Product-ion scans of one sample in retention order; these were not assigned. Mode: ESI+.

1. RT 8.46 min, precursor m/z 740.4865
87.045:390 89.061:999 101.061:116 102.069:117 117.093:51 124.083:60 129.093:77 133.088:565 147.104:59 177.115:177

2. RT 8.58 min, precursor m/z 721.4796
85.066:51 87.045:383 89.061:999 101.061:122 102.069:79 103.077:47 117.093:51 129.093:80 133.088:625 177.115:180

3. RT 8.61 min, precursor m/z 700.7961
85.066:55 87.045:390 89.061:999 101.061:141 102.069:104 117.093:56 129.093:72 133.088:578 147.104:54 177.115:158

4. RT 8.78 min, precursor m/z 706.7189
85.066:54 87.045:378 89.061:999 90.064:50 101.061:128 102.069:91 129.093:86 133.088:586 147.104:65 177.115:206

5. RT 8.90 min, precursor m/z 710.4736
85.066:71 87.045:376 89.061:999 101.061:148 102.069:68 129.093:85 133.088:571 147.104:63 177.115:172 191.131:55

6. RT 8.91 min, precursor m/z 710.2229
87.045:380 87.064:64 89.061:999 101.061:148 102.069:92 129.093:90 133.088:595 147.104:70 177.115:176 191.131:58

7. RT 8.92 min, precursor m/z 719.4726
87.045:353 87.063:61 89.061:999 101.061:163 102.069:71 103.077:51 129.093:72 133.088:539 147.104:54 177.115:124

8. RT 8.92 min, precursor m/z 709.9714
87.039:62 87.046:376 89.055:159 89.062:999 101.062:149 102.070:77 129.094:83 133.089:570 147.105:68 177.116:185

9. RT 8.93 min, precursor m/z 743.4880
87.045:340 89.061:999 90.064:58 101.061:134 102.069:87 117.093:53 129.093:52 133.088:559 147.104:50 177.115:124

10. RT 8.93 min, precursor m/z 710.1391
85.066:57 87.045:388 87.064:58 89.061:999 101.061:134 102.069:104 129.093:84 133.088:589 147.104:59 177.115:190

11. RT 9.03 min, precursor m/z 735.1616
87.046:353 89.055:166 89.062:999 101.062:164 103.078:68 129.094:87 133.076:75 133.089:570 147.105:95 177.116:157

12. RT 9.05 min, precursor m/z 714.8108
87.045:364 87.063:71 89.061:999 101.061:175 103.077:65 129.093:86 133.088:541 147.104:85 177.115:170 191.131:63

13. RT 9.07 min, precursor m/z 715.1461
85.067:71 87.046:357 89.055:167 89.062:999 101.062:181 129.094:96 133.076:77 133.089:570 147.105:84 177.116:185

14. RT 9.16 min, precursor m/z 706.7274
87.045:370 89.061:999 90.064:74 101.061:156 102.069:83 103.077:57 129.093:77 133.088:545 147.104:77 177.115:145

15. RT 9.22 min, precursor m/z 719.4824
85.066:60 87.045:357 87.064:61 89.061:999 101.061:193 103.077:89 129.093:80 133.088:539 147.104:106 177.115:131

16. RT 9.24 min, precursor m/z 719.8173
87.045:342 89.061:999 101.061:189 102.069:62 103.077:82 129.093:76 133.088:552 147.104:101 177.115:142 191.131:60

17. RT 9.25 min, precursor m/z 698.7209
85.066:70 87.045:360 89.061:999 101.061:168 103.077:69 129.093:98 133.088:562 147.104:88 177.115:182 191.131:71

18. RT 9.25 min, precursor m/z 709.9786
85.066:74 87.045:355 89.061:999 101.061:178 103.077:73 129.093:95 133.088:565 147.104:82 177.115:174 191.131:66

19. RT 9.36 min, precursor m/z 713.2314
85.066:64 87.045:354 89.061:999 101.061:179 102.069:64 103.077:70 129.093:83 133.088:562 147.104:90 177.115:156

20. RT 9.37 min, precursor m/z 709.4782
85.066:63 87.045:350 89.061:999 101.061:192 103.077:82 129.093:86 133.088:564 147.104:108 177.115:151 191.131:71

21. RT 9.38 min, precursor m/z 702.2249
85.066:69 87.045:365 89.061:999 101.061:189 103.077:89 129.093:104 133.088:549 147.104:114 177.115:168 191.131:87

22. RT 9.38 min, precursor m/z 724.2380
87.045:338 89.061:999 101.061:176 102.069:65 103.077:76 129.093:83 133.088:546 147.104:89 177.115:161 191.131:72

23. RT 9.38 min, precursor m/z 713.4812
87.045:343 87.064:68 89.061:999 101.061:174 103.077:67 129.093:79 133.088:530 147.104:82 177.115:150 191.131:58

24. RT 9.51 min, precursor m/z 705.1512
87.045:373 89.061:999 101.061:238 103.077:114 129.093:98 133.088:565 147.104:161 177.115:162 191.131:100 564.518:105

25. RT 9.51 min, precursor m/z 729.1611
85.066:83 87.045:371 89.061:999 101.061:213 103.077:104 129.093:96 133.088:506 147.104:121 177.115:139 191.131:71

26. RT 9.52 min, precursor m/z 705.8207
85.066:66 87.045:391 89.061:999 101.061:240 103.077:114 129.093:119 133.088:556 147.104:142 177.115:176 191.131:83

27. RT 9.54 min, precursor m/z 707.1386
85.066:94 87.045:419 89.061:999 101.061:254 103.077:91 129.093:111 133.088:522 147.104:136 177.116:131 191.131:84

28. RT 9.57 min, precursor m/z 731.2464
85.066:76 87.045:350 89.061:999 101.061:176 103.077:88 129.093:92 133.088:571 147.104:109 177.115:182 191.131:70

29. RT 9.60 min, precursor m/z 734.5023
87.045:352 89.061:999 101.061:238 103.077:115 115.077:121 117.093:416 118.096:113 133.088:590 175.136:144 177.115:153

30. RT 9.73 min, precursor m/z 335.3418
59.068:275 91.054:703 92.058:999 93.061:378 241.272:108 242.275:270 243.279:188 335.341:645

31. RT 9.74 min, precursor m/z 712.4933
87.045:93 89.061:318 91.056:122 133.088:214 177.115:107 241.276:75 332.338:408 333.341:999 334.344:838 335.348:252

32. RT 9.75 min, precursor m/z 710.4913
91.054:139 240.269:91 241.272:50 332.331:999 333.335:952

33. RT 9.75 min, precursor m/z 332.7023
91.054:999 240.269:298

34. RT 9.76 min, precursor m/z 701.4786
87.045:72 89.061:192 91.055:61 133.088:106 240.273:70 332.289:45 332.337:999 333.341:167 334.344:76

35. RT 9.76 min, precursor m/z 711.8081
87.045:469 89.061:999 101.061:190 117.093:105 132.104:109 133.088:504 176.131:279 177.115:181 220.158:175 333.340:103

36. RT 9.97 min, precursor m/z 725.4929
87.045:376 89.061:999 102.069:215 117.093:140 133.088:776 155.102:127 176.131:126 177.115:441 199.129:182 221.142:218

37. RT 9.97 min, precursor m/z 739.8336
87.045:370 89.061:999 102.069:190 117.093:107 124.083:138 133.088:742 155.102:145 177.115:445 199.129:180 221.142:213

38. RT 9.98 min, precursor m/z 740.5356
85.102:261 87.045:453 89.061:999 117.093:247 132.104:376 133.088:587 176.131:590 177.115:360 220.158:501 264.186:331

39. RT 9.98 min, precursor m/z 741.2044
85.102:213 87.045:426 89.061:999 117.093:165 132.104:285 133.088:607 176.131:496 177.115:338 220.159:374 264.186:218

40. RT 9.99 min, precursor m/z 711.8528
85.102:219 87.045:367 89.061:999 117.093:200 132.104:329 133.088:516 176.131:517 177.115:339 220.159:452 264.186:275

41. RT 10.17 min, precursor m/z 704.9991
87.045:261 89.061:999 102.069:110 117.093:88 133.088:688 177.115:297 199.129:153 221.142:86 563.515:475 564.518:133

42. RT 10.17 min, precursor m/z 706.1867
85.102:277 87.045:447 89.061:999 132.104:282 133.088:595 176.131:661 177.115:215 220.158:470 264.186:330 565.520:363

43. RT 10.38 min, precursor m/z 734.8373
87.045:295 89.061:999 102.069:184 117.093:119 124.082:101 133.088:698 155.101:104 177.115:320 199.129:126 221.142:138

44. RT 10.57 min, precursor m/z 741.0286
87.045:248 89.061:999 102.069:108 117.093:87 124.083:69 133.088:707 134.091:58 155.102:110 177.115:336 221.142:215

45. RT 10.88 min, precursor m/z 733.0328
87.045:184 89.061:999 101.061:97 103.077:102 117.093:77 133.088:479 147.104:99 177.115:111 591.547:258 592.549:120

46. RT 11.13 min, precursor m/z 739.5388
87.045:253 89.061:999 101.061:152 103.077:213 115.114:91 117.093:167 133.088:512 147.104:164 173.157:177 177.115:170

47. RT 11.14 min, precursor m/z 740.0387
87.045:255 89.061:999 101.061:135 103.077:180 115.113:96 117.093:142 133.088:519 147.104:165 173.156:131 177.115:175

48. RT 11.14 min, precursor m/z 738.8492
87.045:380 89.061:999 102.069:156 117.093:165 124.083:101 133.088:748 155.102:131 177.115:374 199.129:151 221.142:162

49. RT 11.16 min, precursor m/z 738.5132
87.045:417 89.061:999 102.069:149 103.077:119 117.093:171 133.088:679 177.115:354 199.129:133 221.142:151 738.519:887

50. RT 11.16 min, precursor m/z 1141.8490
115.075:427 116.079:127 117.091:999 118.094:303 175.133:619 176.136:285 233.175:264 234.179:192 416.315:112 1046.576:126

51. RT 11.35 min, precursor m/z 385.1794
187.071:17 207.873:18 215.102:332 385.179:999

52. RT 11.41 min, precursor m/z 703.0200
87.045:108 89.061:999 117.093:64 133.088:956 134.091:66 177.115:87 191.131:63 503.316:125

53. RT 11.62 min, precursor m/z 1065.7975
115.075:656 116.079:171 117.091:153 157.122:999 158.126:427 159.128:95 175.133:72 215.164:52 233.175:50 385.180:42

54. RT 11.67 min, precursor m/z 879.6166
133.086:358 134.089:60 165.088:186 167.104:279 177.112:85 309.204:660 383.313:83 451.303:999 680.418:71 879.626:129

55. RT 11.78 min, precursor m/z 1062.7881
115.075:907 117.091:999 157.122:292 159.138:76 173.117:42 175.133:560 233.175:412 291.217:121 1062.787:441

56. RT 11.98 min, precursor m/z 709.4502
87.045:93 89.061:250 115.077:227 117.093:148 133.088:134 141.054:212 283.157:999 425.259:747 496.278:118 567.361:383

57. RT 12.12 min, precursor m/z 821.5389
89.059:150 111.041:42 133.086:130 165.089:135 253.141:397 395.241:999 537.340:757 679.439:503 821.545:91

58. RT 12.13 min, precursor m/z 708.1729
87.045:199 89.061:606 103.041:148 133.088:325 327.207:179 439.212:363 495.276:999 551.340:616 607.404:442 663.467:371

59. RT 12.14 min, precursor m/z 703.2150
87.045:106 89.061:999 90.064:103 133.088:654 134.091:104 177.115:123 355.077:102 356.078:112 503.316:95 504.320:151

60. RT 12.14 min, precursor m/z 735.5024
165.092:160 167.108:266 309.168:42 309.212:535 451.237:56 451.315:999 593.419:643

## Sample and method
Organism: Escherichia coli
Acquired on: Orbitrap ID-X
Method: Orbitrap ID-X LC-MS/MS
Extract: XAD resin
Title: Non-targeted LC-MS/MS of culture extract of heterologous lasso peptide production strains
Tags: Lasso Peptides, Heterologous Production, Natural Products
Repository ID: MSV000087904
